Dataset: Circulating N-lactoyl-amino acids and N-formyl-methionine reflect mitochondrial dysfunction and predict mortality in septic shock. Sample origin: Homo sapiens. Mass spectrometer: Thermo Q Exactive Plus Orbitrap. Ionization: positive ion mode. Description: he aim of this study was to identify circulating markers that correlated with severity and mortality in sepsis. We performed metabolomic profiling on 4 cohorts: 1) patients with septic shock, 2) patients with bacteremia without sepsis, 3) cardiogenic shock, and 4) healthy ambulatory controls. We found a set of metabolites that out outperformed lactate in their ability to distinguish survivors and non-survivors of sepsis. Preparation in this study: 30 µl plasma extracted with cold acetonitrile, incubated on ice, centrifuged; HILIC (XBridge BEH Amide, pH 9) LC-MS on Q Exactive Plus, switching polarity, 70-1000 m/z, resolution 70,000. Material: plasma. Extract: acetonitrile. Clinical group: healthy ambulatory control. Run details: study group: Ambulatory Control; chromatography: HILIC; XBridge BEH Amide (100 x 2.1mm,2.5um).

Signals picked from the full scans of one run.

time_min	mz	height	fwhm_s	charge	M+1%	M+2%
3.86	254.824	9.8e4	13	-	-	-
3.86	221.092	9.3e4	9	-	-	-
3.86	166.072	8.9e4	6	-	-	-
3.86	345.003	8.8e4	8	-	-	-
3.86	140.904	8.4e4	11	-	-	-
3.86	251.075	8.2e4	7	-	-	-
3.86	249.021	7.9e4	6	-	-	-
3.86	212.113	7.4e4	5	-	-	-
3.86	98.919	7.4e4	14	-	-	-
3.86	188.092	6.9e4	11	-	-	-
3.86	156.077	6.9e4	10	-	-	-
3.86	314.779	6.6e4	14	-	-	-
3.86	718.023	6.5e4	9	-	-	-
3.86	177.055	6.1e4	9	-	-	-
3.86	312.156	5.9e4	10	-	-	-
3.86	258.818	5.6e4	13	-	-	-
3.86	716.025	5.2e4	14	-	-	-
3.86	341.009	4.9e4	9	-	-	-
3.86	139.025	4.7e4	10	-	-	-
3.86	316.776	4.6e4	13	-	-	-
3.86	312.782	4.6e4	10	-	-	-
3.86	101.035	4.4e4	39	-	-	-
3.86	241.118	4.1e4	9	-	-	-
3.86	179.070	3.9e4	10	-	-	-
3.86	256.118	3.9e4	12	-	-	-
3.86	250.988	3.7e4	11	-	-	-
3.86	101.060	3.6e4	28	-	-	-
3.86	178.053	3.6e4	6	-	-	-
3.86	134.060	3.6e4	14	-	-	-
3.88	80.948	9.4e5	10	-	-	-
3.88	257.226	3.2e5	5	-	-	-
3.88	271.075	2.6e5	5	-	-	-
3.88	170.081	2.3e5	9	1	11	-
3.88	125.071	1.9e5	32	-	-	-
3.88	217.068	1.6e5	6	-	-	-
3.88	154.050	1.3e5	6	-	-	-
3.88	112.896	7.4e4	14	-	-	-
3.88	222.076	6.6e4	6	-	-	-
3.88	223.088	5.2e4	5	-	-	-
3.88	200.859	5.1e4	13	-	-	-
3.88	207.138	5.1e4	5	-	-	-
3.88	720.020	5.0e4	8	-	-	-
3.88	152.057	4.9e4	5	-	-	-
3.88	272.795	4.1e4	11	-	-	-
3.88	347.961	4.0e4	6	-	-	-
3.88	172.072	3.7e4	9	-	-	-
3.88	197.092	3.6e4	6	-	-	-
3.90	173.129	1.8e5	8	-	-	-
3.90	162.076	1.1e5	6	-	-	-
3.90	263.139	5.1e4	6	-	-	-
3.90	376.007	4.9e4	4	-	-	-
3.90	291.069	4.0e4	6	-	-	-
3.92	162.058	8.4e5	8	1	7	5
3.92	145.032	6.2e5	8	1	7	-
3.92	134.027	1.5e5	5	-	-	-
3.92	206.022	9.0e4	6	-	-	-
3.92	186.113	7.2e4	8	-	-	-
3.92	270.134	6.4e4	10	-	-	-
3.92	88.022	6.0e4	9	-	-	-
3.92	136.048	5.2e4	10	-	-	-
3.92	263.103	4.7e4	5	-	-	-
3.92	274.165	4.4e4	5	-	-	-
3.94	220.119	1.5e5	9	1	14	-
3.94	236.998	1.1e5	9	-	-	-
3.94	172.133	1.0e5	11	-	-	-
3.94	98.071	9.7e4	44	-	-	-
3.94	282.181	5.9e4	6	-	-	-
3.94	294.957	4.7e4	8	-	-	-
3.94	340.176	4.4e4	6	-	-	-
3.94	263.981	3.6e4	5	-	-	-
3.96	290.160	1.4e5	8	-	-	-
3.96	174.998	9.8e4	16	-	-	-
3.96	153.055	4.7e4	6	-	-	-
3.96	196.097	4.6e4	8	-	-	-
3.96	300.181	4.3e4	9	-	-	-
3.96	275.106	3.8e4	6	-	-	-
3.96	200.005	3.7e4	14	-	-	-
3.96	175.985	3.5e4	8	-	-	-
3.99	183.069	1.2e5	11	-	-	-
3.99	205.051	6.1e4	8	-	-	-
3.99	234.070	5.3e4	6	-	-	-
3.99	107.967	5.2e4	6	-	-	-
4.01	160.133	9.3e4	8	-	-	-
4.01	128.954	5.9e4	6	-	-	-
4.01	251.128	4.7e4	6	-	-	-
4.03	244.154	8.0e5	6	1	13	-
4.03	104.992	2.4e5	15	-	-	-
4.03	307.020	2.2e5	5	-	-	-
4.03	73.076	1.6e5	9	-	-	-
4.03	158.154	6.8e4	6	-	-	-
4.03	202.994	4.4e4	11	-	-	-
4.03	197.001	3.6e4	11	-	-	-
4.05	157.076	5.9e5	6	-	-	-
4.05	196.108	4.6e5	6	-	-	-
4.05	265.035	3.2e5	8	-	-	-
4.05	117.057	3.1e5	5	-	-	-
4.05	190.098	2.4e5	11	-	-	-
4.05	143.072	2.1e5	6	-	-	-
4.05	103.054	1.4e5	4	-	-	-
4.05	173.071	1.2e5	11	-	-	-
